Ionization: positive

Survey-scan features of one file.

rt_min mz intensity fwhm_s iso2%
0.33 419.120 7.0e3 1 -
0.33 503.083 6.9e3 1 -
0.33 598.841 6.7e3 2 -
0.33 355.062 6.0e3 2 -
0.34 213.074 3.9e4 2 -
0.34 402.982 2.5e4 2 -
0.34 252.035 2.0e4 2 -
0.34 197.101 1.7e4 2 -
0.34 196.048 1.5e4 2 -
0.34 179.089 1.2e4 2 -
0.34 212.851 3.5e4 1 -
0.34 196.877 3.5e4 1 -
0.34 201.933 3.0e4 2 -
0.34 180.903 1.4e4 2 -
0.34 291.975 1.3e4 1 -
0.34 214.850 7.0e3 1 -
0.34 203.931 5.3e3 1 -
0.34 198.875 4.7e3 1 -
0.35 162.953 1.7e4 2 -
0.35 276.001 6.9e3 2 -
0.35 307.163 3.0e4 1 -
0.35 369.027 2.4e4 1 -
0.35 279.154 2.3e4 2 -
0.35 189.134 1.8e4 1 -
0.35 353.053 1.6e4 1 -
0.35 185.959 1.3e4 2 -
0.35 157.107 1.1e4 2 -
0.35 290.145 1.1e4 1 -
0.35 341.989 1.0e4 2 -
0.35 169.985 9.8e3 2 -
0.35 337.172 9.1e3 1 -
0.35 488.988 6.6e3 1 -
0.35 321.894 6.6e3 2 -
0.35 333.177 6.5e3 2 -
0.35 332.193 5.8e3 2 -
0.35 441.855 5.5e3 2 -
0.35 504.964 5.0e3 2 -
0.36 124.998 1.9e4 1 -
0.36 241.032 1.8e4 2 -
0.36 405.198 1.4e4 1 -
0.36 348.933 1.2e4 1 -
0.36 201.085 9.9e3 1 -
0.36 220.081 9.2e3 2 -
0.36 385.001 9.0e3 1 -
0.36 172.059 8.5e3 1 -
0.36 238.046 8.4e3 2 -
0.36 404.192 5.5e3 2 -
0.36 391.190 4.7e3 2 -
0.36 86.094 4.7e3 1 -
0.36 84.043 2.8e4 2 -
0.36 240.054 1.4e4 2 -
0.36 159.076 1.2e4 1 -
0.36 126.020 8.8e3 2 -
0.36 190.070 6.6e3 1 -
0.36 313.052 6.0e3 2 -
0.36 318.003 5.0e3 1 -
0.37 219.047 2.2e4 2 -
0.37 234.097 1.3e4 2 -
0.37 381.962 9.2e3 2 -
0.37 349.112 8.5e3 3 -
0.37 489.119 8.4e3 2 -
0.37 310.113 6.7e3 2 -
0.37 414.974 6.5e3 2 -
0.37 430.230 5.3e3 2 -
0.37 80.972 5.1e3 2 -
0.37 114.065 2.2e4 2 -
0.37 112.999 2.0e4 2 -
0.37 83.059 8.8e3 2 -
0.37 283.985 6.4e3 2 -
0.37 365.088 5.3e3 2 -
0.38 262.093 3.6e4 2 -
0.38 370.074 1.2e4 2 -
0.38 332.095 1.2e4 2 -
0.38 274.090 1.1e4 1 -
0.38 138.053 9.5e3 2 -
0.38 205.081 8.7e3 2 -
0.38 326.955 6.6e3 2 -
0.38 244.082 3.2e4 3 -
0.38 228.978 2.2e4 2 -
0.38 348.070 1.1e4 2 -
0.38 427.096 9.4e3 2 -
0.38 173.041 7.3e3 2 -
0.38 70.063 5.2e3 2 -
0.39 263.088 3.1e4 2 -
0.39 374.217 3.0e4 2 -
0.39 102.089 2.5e4 1 -
0.39 488.261 1.7e4 2 -
0.39 317.194 1.3e4 2 -
0.39 431.237 1.2e4 2 -
0.39 230.100 1.1e4 3 -
0.39 276.120 8.0e3 1 -
0.39 346.042 7.7e3 2 -
0.39 314.081 7.5e3 3 -
0.39 419.200 6.5e3 2 -
0.39 301.044 6.2e3 2 -
0.39 425.069 5.4e3 2 -
0.39 446.263 4.7e3 2 -
0.40 277.103 3.8e4 1 -
0.40 112.049 3.6e4 2 -
0.40 418.210 2.6e4 2 -
0.40 304.162 1.8e4 2 -
0.40 228.081 1.7e4 2 -
0.40 139.085 1.7e4 2 -
0.40 169.096 1.3e4 2 -
0.40 153.102 1.2e4 2 -
0.40 303.203 1.0e4 1 -
0.40 201.088 9.0e3 2 -
0.40 111.054 8.9e3 2 -
0.40 299.086 8.9e3 2 -
0.40 324.060 8.3e3 2 -
0.40 167.117 7.7e3 2 -
0.40 545.279 7.7e3 2 -
0.40 315.062 7.6e3 2 -
0.40 247.041 7.4e3 3 -
0.40 334.125 7.4e3 2 -
0.40 362.012 7.2e3 2 -
0.40 187.109 6.6e3 1 -
0.40 188.126 6.5e3 1 -
0.40 231.098 6.5e3 3 -
0.40 285.069 5.9e3 3 -
0.40 393.039 5.5e3 2 -
0.40 373.059 5.5e3 2 -
0.40 431.046 5.1e3 2 -
0.40 364.136 5.1e3 2 -
0.40 461.272 5.1e3 2 -
0.40 653.111 4.6e3 2 -
0.40 628.335 4.6e3 2 -
0.40 158.025 3.5e4 11 -
0.40 327.069 2.9e4 2 -
0.40 192.159 2.8e4 2 -
0.40 189.122 2.6e4 2 -
0.40 418.206 2.2e4 2 -
0.40 194.047 1.6e4 2 -
0.40 275.936 7.6e3 5 -
0.40 273.004 7.3e3 2 -
0.40 314.669 7.3e3 2 -
0.40 174.148 6.0e3 1 -
0.40 406.150 5.1e3 2 -
0.40 266.077 4.8e3 2 -
0.41 405.207 1.0e4 3 -
0.41 126.089 5.2e3 2 -
0.41 254.011 6.8e3 3 -
0.42 262.133 8.6e3 3 -
0.42 203.052 2.3e4 5 -
0.42 176.121 1.4e4 3 -
0.42 175.255 6.2e3 3 -
0.43 316.995 9.6e3 8 -
0.44 193.930 1.1e4 9 -
0.44 147.111 7.4e3 9 -
0.44 204.996 5.0e3 6 -
0.44 136.930 3.0e4 9 -
0.44 161.979 1.0e4 9 -
0.45 265.023 1.1e4 8 -
0.45 223.962 5.4e3 6 -
0.45 179.989 5.0e3 9 -
0.46 195.967 2.2e4 9 -
0.46 113.032 5.3e3 3 -
0.46 232.116 6.1e3 2 -
0.47 218.983 1.3e4 7 -
0.47 270.952 1.2e4 6 -
0.47 252.988 6.9e3 5 -
0.48 172.974 5.8e3 6 -
0.48 218.151 5.2e3 6 -
0.51 176.036 1.6e4 3 -
0.51 128.017 9.4e3 5 -
0.51 128.949 1.7e4 8 -
0.51 142.975 5.4e3 7 -
0.51 159.969 5.3e3 4 -
0.52 192.031 5.6e3 3 -
0.52 215.092 5.1e3 7 -
0.52 97.990 3.8e4 2 -
0.52 141.000 2.1e4 1 -
0.52 77.037 1.8e4 1 -
0.52 273.954 1.2e4 1 -
0.52 280.094 7.7e3 2 -
0.52 199.187 4.5e3 10 -
0.53 125.068 2.2e4 2 -
0.53 202.036 2.0e4 2 -
0.53 160.131 1.1e4 3 -
0.53 273.653 2.6e4 2 -
0.53 546.296 8.6e3 2 -
0.54 126.089 9.6e3 1 -
0.54 392.130 6.9e3 1 -
0.54 200.066 6.5e3 1 -
0.54 113.031 4.0e4 1 -
0.54 327.063 3.9e4 3 -
0.54 112.048 3.5e4 2 -
0.54 304.158 1.3e4 2 -
0.54 211.102 9.9e3 2 -
0.54 324.059 8.3e3 2 -
0.55 192.157 2.6e4 2 -
0.55 110.007 2.4e4 13 -
0.55 174.146 5.3e3 2 -
0.55 152.003 3.0e4 2 -
0.55 262.126 2.9e4 2 -
0.55 237.024 2.7e4 2 -
0.55 226.958 2.6e4 3 -
0.55 201.004 2.5e4 2 -
0.55 159.012 2.2e4 2 -
0.55 203.139 2.0e4 1 -
